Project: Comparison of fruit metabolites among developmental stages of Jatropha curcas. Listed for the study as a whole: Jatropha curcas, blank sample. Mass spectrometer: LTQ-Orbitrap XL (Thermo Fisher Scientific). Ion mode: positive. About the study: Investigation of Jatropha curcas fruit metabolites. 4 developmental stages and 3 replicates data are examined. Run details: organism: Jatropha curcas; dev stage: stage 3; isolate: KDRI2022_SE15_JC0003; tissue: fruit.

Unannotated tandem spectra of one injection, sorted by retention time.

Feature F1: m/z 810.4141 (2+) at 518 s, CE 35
665.8366|10.8
666.5840|13.1
679.8702|52.0
680.5394|43.8
681.4731|5.4
722.6210|21.7
736.3272|91.3
737.0007|100.0
738.0001|10.2
788.1100|27.8
792.8504|5.4
793.6631|9.1
801.4401|7.3
802.0688|21.1
994.3746|8.6
1065.4209|13.3
1066.4575|10.1
1164.4742|31.8
1165.4963|20.8
1166.4607|6.9
1221.5936|10.3
1222.4924|9.8

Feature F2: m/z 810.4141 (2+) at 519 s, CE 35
665.7675|5.9
666.5067|7.9
679.8151|27.3
680.4908|31.4
681.6525|4.1
722.5779|12.7
723.6464|3.0
736.5334|100.0
737.5262|21.2
787.7854|8.3
788.5893|13.2
793.1664|6.1
801.3997|6.6
802.0609|26.0
994.2859|3.3
1065.4758|9.6
1066.5054|3.5
1164.4143|20.8
1165.5129|12.0
1166.4902|4.0
1221.5239|8.4
1222.5221|6.2

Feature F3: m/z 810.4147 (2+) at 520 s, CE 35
308.2209|2.9
666.1323|10.9
667.0893|2.9
680.0530|52.5
681.0598|11.9
722.6427|11.2
727.8130|3.3
736.5916|100.0
737.5450|19.9
788.0717|13.2
789.0599|3.9
793.5501|6.2
801.7463|12.2
802.4286|2.9
994.3899|3.9
1065.4639|8.5
1066.5051|3.5
1164.4019|20.2
1165.4521|11.3
1166.4825|3.5
1221.5261|6.8
1222.5251|4.8

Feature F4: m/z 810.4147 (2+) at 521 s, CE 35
456.3771|3.1
666.0880|12.8
680.0327|47.7
681.1249|11.4
722.6021|9.3
723.5311|2.8
736.0973|9.1
736.7437|100.0
737.9979|4.3
788.0506|15.2
789.0750|4.2
793.0779|4.6
793.9754|3.8
801.9014|28.4
994.4575|4.3
1065.4302|7.6
1066.5361|4.7
1164.5240|20.6
1165.5178|11.8
1166.4865|4.4
1221.4236|7.3
1222.6589|6.7

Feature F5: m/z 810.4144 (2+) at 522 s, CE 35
666.1104|16.7
667.1310|2.7
679.7836|34.6
680.5181|31.1
722.3644|8.2
723.1387|10.5
727.7073|4.2
736.5493|100.0
737.4805|22.5
788.0702|15.8
789.0891|4.3
793.5998|6.0
801.8047|12.2
802.4830|4.0
994.3926|4.6
1065.4054|8.1
1066.4456|6.5
1164.4028|21.0
1165.4631|14.7
1166.4939|5.3
1221.4434|8.0
1222.4978|6.1

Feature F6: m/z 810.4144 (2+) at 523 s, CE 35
665.8574|6.7
666.5518|7.4
680.0446|48.5
681.0117|9.5
722.5825|11.0
723.6802|4.5
736.5591|100.0
737.5619|24.3
787.8527|8.4
788.6050|11.2
793.1594|4.8
794.0137|4.7
801.7941|22.1
802.5865|5.4
994.3687|4.2
1065.3540|8.1
1066.3646|4.9
1164.4323|17.9
1165.5293|10.8
1166.5266|3.5
1221.4821|7.8
1222.5541|6.3

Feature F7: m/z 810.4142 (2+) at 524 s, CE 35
308.2172|2.9
666.0101|13.3
666.8749|2.9
680.0721|54.7
681.0197|8.2
722.3871|6.7
723.1001|8.2
728.1918|4.0
736.5718|100.0
737.4949|18.3
787.7951|9.0
788.4921|10.6
793.2136|6.0
801.7858|14.5
994.4103|4.7
1065.3256|8.5
1066.3802|3.9
1164.4236|19.2
1165.5161|11.6
1166.5547|5.2
1221.4662|9.1
1222.5015|4.6

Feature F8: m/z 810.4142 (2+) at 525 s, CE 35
665.8890|10.2
666.5541|11.4
680.0912|79.5
680.9365|15.4
722.3754|11.2
723.1070|13.5
736.3630|100.0
737.0633|97.3
738.0906|8.9
788.0811|24.6
789.0243|7.3
793.5521|7.9
801.7511|44.4
802.5135|8.5
994.4384|7.6
1065.4589|11.8
1066.4412|7.1
1164.4509|30.5
1165.5000|18.4
1166.4928|8.2
1221.5414|14.5
1222.6577|8.0

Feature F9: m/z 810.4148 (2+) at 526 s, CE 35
308.3022|4.5
666.1096|19.9
680.0529|76.5
681.0067|13.9
722.7141|22.3
727.7164|7.1
736.3884|100.0
737.0708|84.0
738.1057|8.9
788.0402|23.7
788.9716|8.1
793.2353|10.0
794.0268|4.9
801.6503|22.6
994.4209|7.3
1065.4329|12.9
1066.4990|6.9
1164.4457|32.1
1165.4990|19.3
1166.5154|5.9
1221.4792|15.5
1222.5582|7.9

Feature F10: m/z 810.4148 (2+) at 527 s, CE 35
665.9265|9.3
666.7283|5.0
679.7946|23.1
680.5047|27.4
681.5696|5.3
722.5887|10.0
728.0208|3.8
736.5565|100.0
737.5373|24.8
787.7630|6.9
788.5733|9.7
793.1541|4.7
801.7762|27.9
802.6459|8.1
994.4238|4.3
1065.3890|7.8
1066.4304|4.1
1164.4265|16.6
1165.4609|12.3
1166.5674|3.4
1221.4832|8.4
1222.5040|3.9

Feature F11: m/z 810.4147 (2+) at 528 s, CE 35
308.1853|2.6
666.0477|13.4
679.8211|30.2
680.6359|28.3
722.6052|11.6
723.5986|2.9
727.9199|4.5
736.5690|100.0
737.5139|18.6
787.8137|11.1
788.6588|9.1
793.1307|5.6
793.8895|5.0
801.7422|13.7
994.4012|4.6
1065.4583|6.9
1066.4728|3.9
1164.4597|16.8
1165.5332|11.9
1166.5695|3.8
1221.4423|7.5
1222.5463|5.1

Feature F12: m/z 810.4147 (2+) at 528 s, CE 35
308.1733|5.8
666.0856|19.3
680.0757|72.9
681.0386|17.0
722.4296|9.5
723.0767|12.6
736.3930|100.0
737.0169|79.0
737.9661|9.8
788.1252|26.0
788.9035|5.6
793.6499|8.2
801.4003|8.5
802.0240|41.0
994.2556|7.4
1065.3805|10.9
1066.3350|6.6
1164.4819|30.3
1165.5349|15.3
1166.4924|5.7
1221.5575|12.3
1222.5039|5.1

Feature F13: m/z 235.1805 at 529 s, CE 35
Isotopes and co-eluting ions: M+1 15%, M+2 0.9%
86.0848|100.0
87.0780|51.8
151.1217|3.7
166.0981|25.0
218.0256|3.0

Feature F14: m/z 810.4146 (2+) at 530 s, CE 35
666.0251|11.3
667.0225|3.5
680.0160|48.2
681.0999|10.6
722.3917|4.2
723.0857|8.7
728.0327|4.1
736.5972|100.0
737.5792|15.3
788.0931|14.4
789.1437|3.3
793.2299|5.1
793.9686|4.5
801.4185|3.5
802.1529|13.1
1065.4182|7.1
1066.4916|4.2
1164.4501|18.5
1165.5106|11.6
1166.6061|4.0
1221.6616|6.6
1222.4733|5.2

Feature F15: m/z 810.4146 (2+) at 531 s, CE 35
665.8449|6.9
666.4581|5.8
679.8096|26.4
680.5607|26.6
681.5734|3.5
722.6555|12.9
727.7673|4.4
736.5686|100.0
737.5297|23.2
788.0821|16.2
789.0689|5.0
793.1950|5.5
801.7678|23.4
802.4930|8.3
994.4127|4.0
1065.3774|8.5
1066.4521|4.5
1164.4899|18.4
1165.4561|10.6
1166.5483|4.7
1221.4963|7.8
1222.5292|5.3

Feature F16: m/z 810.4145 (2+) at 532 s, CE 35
665.8399|7.3
666.6156|8.2
680.0408|47.9
680.9318|7.9
722.5954|12.1
723.6017|3.2
736.5024|100.0
737.5058|20.6
787.8622|7.7
788.5777|7.3
793.0284|4.0
793.7954|4.5
801.8532|11.2
994.3893|4.8
995.4238|3.1
1065.3545|7.6
1066.4353|4.0
1164.4178|17.1
1165.4785|10.3
1166.5688|4.5
1221.5037|8.8
1222.5248|5.5

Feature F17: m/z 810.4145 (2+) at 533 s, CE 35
308.1828|2.7
666.0722|10.5
667.0259|4.2
680.0418|50.5
681.0782|13.0
722.6586|12.0
727.9033|2.5
736.5812|100.0
737.5082|19.4
738.4478|2.6
787.8318|11.0
788.5365|7.8
793.5834|5.8
801.8927|39.3
994.3896|5.4
1065.4198|9.7
1066.4124|3.6
1164.3828|20.4
1165.5204|13.4
1166.5468|3.1
1221.6036|7.8
1222.4924|4.1

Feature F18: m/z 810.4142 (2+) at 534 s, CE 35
308.2772|2.4
665.8411|5.9
666.5048|9.1
680.0718|46.9
681.0486|9.6
722.6434|13.3
723.6636|2.9
727.9681|2.5
736.5645|100.0
737.5308|19.1
788.0506|13.6
789.0259|3.9
793.0699|5.3
801.8976|13.9
994.4185|4.4
1065.3638|6.8
1066.4707|4.3
1164.4684|19.5
1165.4739|11.3
1166.5520|4.5
1221.4609|6.9
1222.5061|4.7

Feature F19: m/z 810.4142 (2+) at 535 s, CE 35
308.1870|2.7
456.2528|2.5
666.0302|10.7
679.7529|24.9
680.5699|31.0
722.4492|7.2
723.1024|6.5
727.6307|3.0
736.6039|100.0
737.5693|18.3
787.8497|8.0
788.5368|7.7
793.5937|5.6
801.9227|28.6
994.3997|4.4
1065.4415|8.9
1066.4954|4.3
1164.3936|18.4
1165.4438|10.6
1166.4790|3.9
1221.4821|6.1
1222.5974|5.8

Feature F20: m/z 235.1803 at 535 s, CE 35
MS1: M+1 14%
86.0503|100.0
87.0554|52.8
151.0637|3.1
166.0467|24.1
218.1532|2.6

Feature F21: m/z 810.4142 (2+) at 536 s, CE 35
665.7994|10.0
666.6274|9.0
679.7867|30.1
680.6130|35.0
722.5801|12.4
723.5666|3.9
727.9402|4.8
736.5605|100.0
737.4453|19.2
738.0717|4.7
787.8385|9.0
788.5743|9.4
793.2629|4.5
794.0063|4.1
802.0259|13.8
994.3887|4.5
1065.4579|10.4
1066.5071|4.8
1164.4119|18.8
1165.5103|12.7
1221.4785|7.5
1222.3867|5.1

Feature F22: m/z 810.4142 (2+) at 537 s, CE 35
665.8366|5.7
666.5190|6.7
679.8149|25.3
680.4953|31.0
681.4612|3.6
722.6279|11.4
727.7786|4.0
736.5781|100.0
737.5089|22.4
788.0697|16.6
789.0031|4.2
793.1575|3.9
801.3236|4.0
802.0049|28.9
994.3538|4.3
1065.5205|8.6
1066.4773|3.3
1164.4756|17.9
1165.4697|10.5
1166.4856|4.2
1221.5479|7.8
1222.4915|5.4

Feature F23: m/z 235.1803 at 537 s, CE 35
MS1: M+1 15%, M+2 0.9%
86.0604|100.0
87.1111|44.9
151.1085|3.4
166.0929|21.3

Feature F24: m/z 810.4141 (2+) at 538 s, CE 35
308.2454|4.9
538.2215|4.1
666.0552|21.7
667.0585|5.9
680.0717|85.2
680.9428|13.4
722.6477|21.5
728.5665|4.4
736.3376|100.0
737.1703|92.3
788.0510|27.1
788.9315|4.7
793.5369|9.5
801.7425|20.5
994.3587|6.7
1065.5215|14.9
1066.5164|7.1
1164.4338|31.7
1165.5109|19.3
1166.4425|6.1
1221.6088|13.7
1222.5681|7.6

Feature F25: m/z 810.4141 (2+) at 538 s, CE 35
665.8598|5.5
666.6299|6.3
680.0562|43.8
681.0965|12.4
722.6130|11.1
723.5573|3.7
728.2256|3.2
736.5980|100.0
737.6110|16.8
787.8218|7.4
788.5646|10.1
793.2549|4.0
801.3054|4.2
802.0005|22.8
994.4180|4.0
1065.3884|6.8
1066.3950|4.0
1164.4675|16.1
1165.4822|10.9
1166.5432|4.9
1221.5707|5.6
1222.5677|4.4

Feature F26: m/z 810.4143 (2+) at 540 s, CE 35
308.1300|2.6
666.0511|12.5
667.0516|3.3
680.0691|48.9
681.0660|12.1
722.6481|14.2
723.6199|2.7
736.5609|100.0
737.5240|19.8
787.7990|8.4
788.4382|9.2
789.1240|3.1
793.5096|6.1
801.7593|13.1
994.5291|3.7
1065.4207|7.1
1066.4541|4.1
1164.4528|20.2
1165.4744|10.5
1166.5605|3.3
1221.5814|9.5
1222.5847|5.2

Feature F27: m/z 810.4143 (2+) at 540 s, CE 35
666.0458|10.4
679.9050|32.7
680.5220|24.0
681.5716|5.3
722.6330|12.4
723.5182|3.9
736.6262|100.0
737.5866|19.5
787.8100|7.5
788.5934|11.8
793.4262|5.3
794.2571|3.6
801.5491|8.4
802.1498|24.2
994.4084|4.7
1065.4216|6.8
1066.4731|4.8
1164.4534|19.8
1165.4977|11.3
1166.4940|3.1
1221.4445|6.5
1222.5112|5.9

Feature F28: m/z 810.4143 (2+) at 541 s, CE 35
666.1092|23.0
667.0192|6.2
680.0583|82.4
681.0281|18.3
722.3710|9.6
723.0946|13.4
736.3643|80.3
737.0092|100.0
738.0474|5.8
788.0735|26.4
793.0556|8.5
794.1938|7.0
801.3237|5.7
801.9999|18.8
994.3323|7.2
1065.4089|10.9
1066.4880|9.0
1164.4849|29.3
1165.5042|16.4
1166.4211|5.3
1221.4990|10.5
1222.5688|7.9

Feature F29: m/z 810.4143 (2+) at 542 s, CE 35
456.2355|2.7
666.0689|12.3
680.0960|43.0
681.1691|9.7
722.6002|9.4
727.6432|2.5
736.5893|100.0
737.5457|19.6
788.0637|15.0
789.0538|5.9
793.1288|4.7
794.0209|4.1
801.7883|28.2
802.5453|7.9
994.4579|3.7
1065.3574|7.3
1066.4314|4.6
1164.4949|19.0
1165.4794|12.2
1166.5652|3.6
1221.4559|7.4
1222.5665|5.1

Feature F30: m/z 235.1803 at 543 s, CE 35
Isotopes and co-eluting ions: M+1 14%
86.0731|100.0
87.0719|55.9
151.0799|2.9
166.0517|24.8
218.1138|2.3

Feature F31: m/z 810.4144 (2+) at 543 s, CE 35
666.0184|24.5
679.8348|43.8
680.4621|40.2
681.4725|5.6
722.3529|12.3
723.0958|10.0
736.3709|100.0
737.0285|92.9
738.1553|6.2
788.0495|25.6
789.0164|5.6
793.0403|7.4
793.9672|8.5
801.8383|28.3
994.3860|5.9
1065.4994|16.0
1066.5371|8.0
1164.4736|33.1
1165.5190|20.0
1166.4825|6.2
1221.5320|10.9
1222.5500|10.8

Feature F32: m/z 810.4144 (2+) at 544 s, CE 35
665.8127|6.1
666.4377|5.4
680.0626|45.6
681.0306|9.6
722.3204|6.5
723.1838|9.1
728.0983|3.3
736.6141|100.0
737.6094|19.5
787.8051|9.4
788.4918|10.3
793.2169|5.3
801.7830|23.0
802.5146|5.3
994.2598|4.1
1065.4949|8.2
1066.4419|3.8
1164.3743|19.0
1165.5076|11.1
1166.5618|3.4
1221.5442|7.3
1222.5068|5.5

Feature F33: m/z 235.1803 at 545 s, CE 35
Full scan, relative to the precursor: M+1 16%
86.0804|100.0
87.0635|53.2
151.1310|3.1
166.1727|24.1
217.9341|2.6

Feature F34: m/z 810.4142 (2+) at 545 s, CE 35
665.8234|8.0
666.5810|6.8
680.0776|46.0
680.9688|9.1
722.6833|13.9
727.7919|3.8
736.5888|100.0
737.5122|14.5
788.0151|14.7
788.9990|3.2
793.1271|3.9
801.4102|3.3
802.0162|14.3
994.4617|4.1
995.5298|2.7
1065.3950|6.6
1066.3950|3.3
1164.4500|18.3
1165.4711|10.9
1166.5515|3.3
1221.4844|7.8
1222.5048|6.0

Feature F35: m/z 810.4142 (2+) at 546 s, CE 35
456.1847|2.4
666.1055|13.3
667.1188|2.7
680.0563|46.8
680.9476|8.8
722.3734|7.7
723.0869|7.1
736.6312|100.0
737.6072|15.6
788.1017|15.2
789.0941|3.1
793.5884|5.7
801.7742|25.4
802.5462|5.5
994.3975|3.7
1065.3562|7.5
1066.4423|3.9
1164.4524|17.1
1165.5258|11.1
1166.4878|4.5
1221.4427|6.0
1222.4698|5.4

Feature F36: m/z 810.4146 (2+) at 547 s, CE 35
665.7575|7.0
666.4034|6.5
679.7905|29.0
680.4211|23.7
681.0971|8.5
722.3657|8.4
723.1194|7.9
728.0302|5.1
736.6205|100.0
737.5977|16.4
787.8123|6.9
788.5673|9.0
793.0681|4.6
801.6819|12.2
994.4224|3.9
1065.4257|7.2
1066.4238|4.7
1164.4204|19.2
1165.4608|10.9
1166.5256|4.0
1221.4666|8.9
1222.5383|5.0

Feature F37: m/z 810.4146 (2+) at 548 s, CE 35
666.0744|10.7
667.0535|3.9
680.0736|40.8
681.0308|10.7
722.5598|10.2
723.4648|3.9
736.7421|100.0
738.0557|5.2
788.0889|14.2
789.2335|3.3
793.1070|4.0
793.9756|2.8
801.7514|21.8
802.5060|6.0
994.3425|3.3
1065.4559|6.1
1066.4507|3.7
1164.4702|16.9
1165.4690|11.2
1166.5243|4.0
1221.5181|6.7
1222.4949|4.2

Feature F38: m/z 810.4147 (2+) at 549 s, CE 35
666.1170|13.2
667.0216|3.4
680.0588|57.4
681.0778|7.2
722.5484|14.7
723.5468|4.5
727.6665|4.4
736.5818|100.0
737.5296|21.2
787.8626|9.0
788.6685|8.4
793.0493|5.7
794.0860|3.5
801.7478|15.0
994.4404|5.2
1065.3964|7.1
1066.4635|3.5
1164.4376|18.3
1165.4922|11.2
1166.4690|3.8
1221.4194|8.2
1222.5682|5.2

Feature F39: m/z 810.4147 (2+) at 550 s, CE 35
665.8578|7.8
666.5830|7.3
680.0683|45.0
681.0681|10.0
722.6482|11.7
723.6127|2.8
728.2227|3.7
736.6415|100.0
737.4728|12.5
738.1385|5.6
788.0804|15.6
793.3016|6.5
794.1547|3.3
801.9069|27.8
994.3329|4.1
1065.4387|8.0
1066.4363|4.5
1164.4355|18.0
1165.5090|12.4
1166.5525|4.7
1221.5248|7.4
1222.4957|3.8

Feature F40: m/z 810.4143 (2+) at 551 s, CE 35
666.0648|15.3
666.9903|2.9
680.0674|49.4
680.9966|10.6
722.6593|13.7
728.1802|3.5
736.5770|100.0
737.5661|19.7
788.1288|19.2
789.2821|3.1
793.0490|4.6
794.0034|3.8
801.7242|11.7
802.4705|3.2
994.3149|4.8
1065.4348|7.8
1066.4161|4.9
1164.4055|20.4
1165.5520|11.7
1166.5732|4.0
1221.5483|8.4
1222.5133|4.9

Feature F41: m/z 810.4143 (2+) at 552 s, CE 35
456.1575|4.9
666.3030|24.7
679.8724|50.7
680.6373|45.9
722.4531|12.8
723.1811|12.1
736.3596|100.0
737.0298|93.1
737.9081|9.2
788.0747|29.0
789.0283|6.9
793.5762|9.9
801.8220|37.9
802.6084|8.2
994.4031|6.7
1065.4089|14.2
1066.4138|7.2
1164.4919|34.4
1165.4746|17.8
1166.4677|6.9
1221.5093|13.7
1222.5251|9.0

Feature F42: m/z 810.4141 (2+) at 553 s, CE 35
665.7831|11.8
666.6003|15.6
680.0713|79.3
681.1089|17.4
722.5718|18.3
728.2310|4.4
736.3753|100.0
737.0498|85.7
738.0992|6.0
788.0870|22.4
788.9711|6.2
793.1365|7.8
793.9688|4.7
801.7503|20.1
994.3704|7.9
1065.4755|12.3
1066.4625|5.2
1164.4919|26.3
1165.4790|17.0
1166.5653|5.7
1221.4958|11.4
1222.5741|11.6

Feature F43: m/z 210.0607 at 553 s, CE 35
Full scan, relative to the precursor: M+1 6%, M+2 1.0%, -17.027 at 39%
175.0098|10.7
191.1125|3.6
192.8827|100.0

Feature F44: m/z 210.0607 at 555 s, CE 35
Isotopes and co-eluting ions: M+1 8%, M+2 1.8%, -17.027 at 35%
175.0108|11.0
191.0614|4.0
192.8917|100.0

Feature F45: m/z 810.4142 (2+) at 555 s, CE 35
665.8038|11.4
666.5435|14.1
679.8313|45.8
680.4917|54.6
722.5917|21.5
723.5941|6.1
736.3556|100.0
737.0648|97.4
787.9147|22.2
788.6412|12.6
792.8618|5.5
793.6928|9.7
801.2560|5.1
801.9813|21.9
994.3040|6.9
1065.4587|13.6
1066.4927|8.0
1164.4353|36.1
1165.4827|23.2
1166.4941|7.3
1221.5635|13.6
1222.5183|8.2

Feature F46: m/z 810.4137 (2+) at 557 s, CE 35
666.0782|18.9
667.0627|4.6
680.0365|73.9
680.9799|19.7
722.6166|22.4
723.5947|4.7
736.3525|100.0
737.0754|79.8
738.0546|6.3
787.8430|14.2
788.5947|12.6
793.1612|10.1
794.0110|4.8
801.7382|18.4
994.3951|5.9
1065.3748|13.7
1066.4294|6.8
1164.3795|28.4
1165.4792|18.4
1166.4780|6.5
1221.5221|11.5
1222.5095|7.6

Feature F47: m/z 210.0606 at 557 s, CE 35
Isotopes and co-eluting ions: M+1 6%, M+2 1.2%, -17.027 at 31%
174.9267|8.6
191.1184|2.8
192.9140|100.0

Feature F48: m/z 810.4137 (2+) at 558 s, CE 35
666.0990|9.9
679.7715|26.4
680.5292|29.1
681.5657|4.3
722.7033|13.6
727.9001|4.4
736.6052|100.0
737.5049|20.8
788.1198|15.0
789.0284|4.4
793.2115|4.6
794.0273|3.5
801.8093|23.0
802.5438|5.7
994.3360|3.2
1065.4529|8.9
1066.4244|3.7
1164.4790|18.7
1165.4491|11.8
1166.4148|4.5
1221.5530|7.0
1222.5244|4.8

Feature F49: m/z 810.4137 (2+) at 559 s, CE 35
666.0839|21.0
679.8293|49.9
680.4863|55.0
681.4355|5.8
722.3566|10.9
723.1105|14.5
727.7581|7.7
736.2952|99.4
737.0310|100.0
738.0087|9.9
788.0796|28.0
793.6063|10.7
801.7333|23.0
994.4371|8.1
1065.4869|15.2
1066.4594|7.8
1164.4656|30.3
1165.4315|19.4
1166.4434|10.3
1221.5409|13.9
1222.5515|7.9
1223.5122|5.3

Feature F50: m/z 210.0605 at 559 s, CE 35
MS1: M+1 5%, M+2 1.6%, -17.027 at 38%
174.9093|10.4
191.1359|3.8
192.8868|100.0

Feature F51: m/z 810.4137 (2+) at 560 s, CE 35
308.2021|2.9
666.0875|13.1
680.0670|49.0
681.0577|12.2
722.5881|13.5
736.5864|100.0
737.4234|18.8
738.0523|6.3
788.1013|13.4
789.2149|3.1
793.1230|4.8
794.1910|3.7
801.7735|24.3
802.5260|6.1
994.3934|4.0
1065.4457|7.3
1066.4347|4.8
1164.4558|18.5
1165.4891|11.6
1166.4596|4.4
1221.4718|6.3
1222.5576|6.4

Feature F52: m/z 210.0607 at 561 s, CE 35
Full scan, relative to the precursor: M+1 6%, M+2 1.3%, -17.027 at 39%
175.0260|9.7
191.0023|4.9
192.9119|100.0

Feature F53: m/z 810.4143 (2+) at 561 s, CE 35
665.8086|6.3
666.5024|7.9
679.8337|27.1
680.4761|32.3
722.3461|6.8
723.0984|8.2
736.5718|100.0
737.4996|19.1
787.8682|11.7
788.5783|8.3
792.8611|3.3
793.6653|5.8
801.3347|3.4
802.0087|9.9
994.4030|4.0
1065.4054|8.2
1066.4308|4.1
1164.4321|20.3
1165.4683|10.8
1166.4688|4.7
1221.5583|6.4
1222.5813|5.1

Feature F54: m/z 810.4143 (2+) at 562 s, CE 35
665.8104|6.2
666.5200|10.4
680.1052|54.7
681.0097|10.6
722.7327|13.3
723.5895|4.0
728.0413|4.1
736.6368|100.0
737.4551|21.4
787.7573|5.5
788.4979|13.4
793.1589|4.2
801.8304|37.5
802.4959|26.2
994.4011|4.2
1065.3892|7.1
1066.4568|5.3
1164.4170|18.5
1165.5356|18.2
1166.5620|4.7
1221.4696|7.8
1222.5474|6.6

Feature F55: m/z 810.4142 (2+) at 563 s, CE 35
665.8857|8.2
666.5276|6.3
679.8403|27.3
680.5203|32.7
722.3694|8.0
723.1887|8.3
727.7384|3.1
736.5762|100.0
737.5523|21.1
788.0585|17.3
788.9811|4.4
793.5358|7.4
801.7173|12.5
994.4108|3.8
995.4598|2.7
1065.3820|7.4
1066.4189|3.5
1164.4980|20.6
1165.4706|11.5
1166.4375|3.8
1221.4485|7.3
1222.6091|6.2

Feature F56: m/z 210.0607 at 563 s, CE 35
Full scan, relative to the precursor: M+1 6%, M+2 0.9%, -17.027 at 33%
174.9431|11.1
191.0627|5.4
192.9210|100.0
194.0205|2.2

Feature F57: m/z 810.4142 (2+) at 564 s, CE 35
308.2026|2.7
665.8632|8.4
666.6068|7.5
679.8540|29.5
680.4542|18.0
681.0723|8.7
722.6352|13.4
736.5626|100.0
737.5464|21.7
787.8651|6.3
788.5174|12.6
793.0245|4.4
801.8049|30.0
802.5425|7.2
994.3325|5.3
1065.4402|7.1
1066.4456|4.3
1164.3936|14.5
1165.4727|13.7
1166.4824|4.2
1221.6138|4.8
1222.4861|4.3

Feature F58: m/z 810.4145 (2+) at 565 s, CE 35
665.7404|7.1
666.3916|5.1
667.0461|2.5
679.8610|26.1
680.5286|23.7
681.4980|2.9
722.6534|11.0
723.6190|2.7
736.0700|8.1
736.8266|100.0
788.1229|15.1
793.2654|5.0
794.1648|2.5
801.8444|17.1
994.4121|3.7
1065.4343|6.4
1066.5162|3.1
1164.4873|15.4
1165.4971|9.8
1166.4479|3.6
1221.5396|6.8
1222.5449|5.0

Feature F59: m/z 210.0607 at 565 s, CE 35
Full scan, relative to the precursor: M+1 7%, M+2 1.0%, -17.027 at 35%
174.9779|8.5
191.1145|6.0
192.9400|100.0

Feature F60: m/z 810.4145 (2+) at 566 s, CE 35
666.0948|17.6
667.0436|5.4
680.0849|63.1
681.0120|15.9
722.3094|7.3
723.0222|11.0
736.2989|72.8
737.1030|100.0
788.0992|24.5
789.0976|6.6
793.0959|6.6
794.0888|4.6
801.4893|13.0
802.0894|38.7
1065.4196|10.8
1066.3999|7.1
1164.4534|23.9
1165.5051|18.0
1166.5090|5.3
1221.5007|9.3
1222.4318|7.9
1223.6604|4.3
